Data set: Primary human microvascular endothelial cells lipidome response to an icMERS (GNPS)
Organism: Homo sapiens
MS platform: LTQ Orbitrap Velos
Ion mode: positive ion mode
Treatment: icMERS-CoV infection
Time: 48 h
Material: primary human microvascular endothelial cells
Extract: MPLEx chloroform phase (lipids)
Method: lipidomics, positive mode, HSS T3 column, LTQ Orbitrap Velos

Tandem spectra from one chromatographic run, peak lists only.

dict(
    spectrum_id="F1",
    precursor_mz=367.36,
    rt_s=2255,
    masses=np.array([109.1421,111.0873,125.1321,137.0677,139.1003,149.1424,151.1953,165.1476,167.1163,177.1834,191.1636,233.2597,241.2427,255.2040,269.3023,283.3051,297.2702,309.3620,311.2595,321.2963,331.3374,349.3434]),
    heights=np.array([0.065,0.076,0.091,0.074,0.041,0.069,0.061,0.040,0.057,0.043,0.086,0.055,0.074,0.075,0.059,0.083,0.071,0.051,0.158,0.059,0.263,1.000])
)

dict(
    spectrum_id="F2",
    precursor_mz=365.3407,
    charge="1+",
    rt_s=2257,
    masses=np.array([95.0851,97.1008,109.0646,109.1010,111.1166,113.0595,123.0803,123.1167,127.0752,137.0962,137.1324,141.0909,151.1118,151.1480,155.1066,165.1270,165.1639,169.1223,179.1430,179.1793,183.1380,193.1586,197.1534,207.1745,221.1894,319.3367,347.3307,365.3397]),
    heights=np.array([0.544,0.333,0.179,0.865,0.280,1.000,0.331,0.841,0.336,0.400,0.708,0.263,0.263,0.687,0.356,0.225,0.325,0.226,0.274,0.232,0.197,0.164,0.227,0.162,0.164,0.163,0.356,0.742])
)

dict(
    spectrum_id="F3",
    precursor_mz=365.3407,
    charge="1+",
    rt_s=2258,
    masses=np.array([95.0997,109.1293,123.1178,137.1357,141.1317,151.1625,165.1971,169.1530,179.2206,183.1284,193.1462,197.1670,207.2056,211.1341,225.1740,235.2430,239.1993,249.2451,253.2388,263.2704,267.2388,281.2143,291.2896,295.3054,309.2915,319.3708,329.3575,347.3758]),
    heights=np.array([0.042,0.065,0.079,0.089,0.043,0.103,0.068,0.098,0.115,0.120,0.086,0.151,0.109,0.173,0.212,0.065,0.240,0.065,0.194,0.086,0.222,0.275,0.117,0.193,0.179,0.316,0.113,1.000])
)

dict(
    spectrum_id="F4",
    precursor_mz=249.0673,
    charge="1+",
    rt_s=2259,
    masses=np.array([77.0984,109.1501,121.1521,126.9758,132.1584,137.1637,151.1078,153.0524,161.0998,165.1761,171.1837,175.1536,179.1853,187.1386,188.9850,191.1453,193.1833,205.1107,213.2037,221.1640,231.2157,232.2882]),
    heights=np.array([0.084,0.213,0.064,0.227,0.141,0.212,0.235,0.098,0.246,0.195,0.128,0.215,0.309,0.052,0.072,0.168,0.229,0.079,0.059,0.204,1.000,0.108])
)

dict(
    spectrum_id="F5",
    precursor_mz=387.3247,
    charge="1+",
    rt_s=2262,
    masses=np.array([173.0845,201.1001,219.1512,331.1729,352.3721,369.3738,370.3481]),
    heights=np.array([0.088,1.000,0.087,0.147,0.047,0.119,0.397])
)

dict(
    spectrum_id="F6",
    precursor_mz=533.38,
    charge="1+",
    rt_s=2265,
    masses=np.array([196.1527,421.4673,431.5022,459.5215,460.5157,473.4157,474.4177,475.4458,477.4936,487.5544,497.4958,514.4484,515.5129,516.4696,524.9772]),
    heights=np.array([0.050,0.043,0.042,0.120,0.050,1.000,0.634,0.409,0.116,0.076,0.085,0.118,0.968,0.104,0.042])
)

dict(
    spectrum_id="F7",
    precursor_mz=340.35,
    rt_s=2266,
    masses=np.array([270.3143,303.2860,304.3756,305.3568,322.3737,323.3319]),
    heights=np.array([0.040,0.045,0.060,0.500,0.153,1.000])
)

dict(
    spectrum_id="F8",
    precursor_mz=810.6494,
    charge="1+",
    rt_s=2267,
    masses=np.array([120.9657,133.0861,184.0732,207.9982,227.1986,265.2548,312.3255,338.3419,339.2884,361.1923,417.2550,443.2709,603.5306,625.5198,646.1746,674.5537,749.0596]),
    heights=np.array([0.078,0.059,1.000,0.946,0.059,0.049,0.373,0.323,0.063,0.141,0.228,0.128,0.247,0.245,0.040,0.043,0.042])
)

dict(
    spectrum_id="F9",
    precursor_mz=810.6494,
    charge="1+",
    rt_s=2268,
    masses=np.array([417.2703,473.2806,499.3261,625.5660]),
    heights=np.array([0.144,1.000,0.117,0.083])
)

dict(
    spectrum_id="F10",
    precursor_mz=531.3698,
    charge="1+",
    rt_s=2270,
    masses=np.array([121.0803,137.1591,191.1403,205.2094,218.0822,227.2592,251.2917,293.3564,333.3632,343.3171,348.0457,365.4107,374.2856,391.2546,409.3976,411.1943,429.2650,445.3915,455.4309,473.4854,475.3078,486.1311,495.6845,496.5798,499.0491,512.4958,513.5021,514.1685]),
    heights=np.array([0.115,0.219,0.118,0.092,0.162,0.251,0.175,0.134,0.102,0.088,0.135,0.112,0.142,0.084,0.111,0.085,0.148,0.307,0.134,0.366,0.784,0.170,0.193,0.400,0.152,0.203,1.000,0.205])
)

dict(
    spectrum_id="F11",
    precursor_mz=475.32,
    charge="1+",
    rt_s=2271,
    masses=np.array([306.1336,307.1348,361.1935,362.1956,363.1987,418.2581,419.2615,475.3257]),
    heights=np.array([0.048,0.065,0.105,0.619,1.000,0.140,0.544,0.103])
)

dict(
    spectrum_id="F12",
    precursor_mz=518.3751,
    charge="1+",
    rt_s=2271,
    masses=np.array([305.1302,361.1928,406.3288,417.2553,473.3177]),
    heights=np.array([0.084,1.000,0.106,0.493,0.089])
)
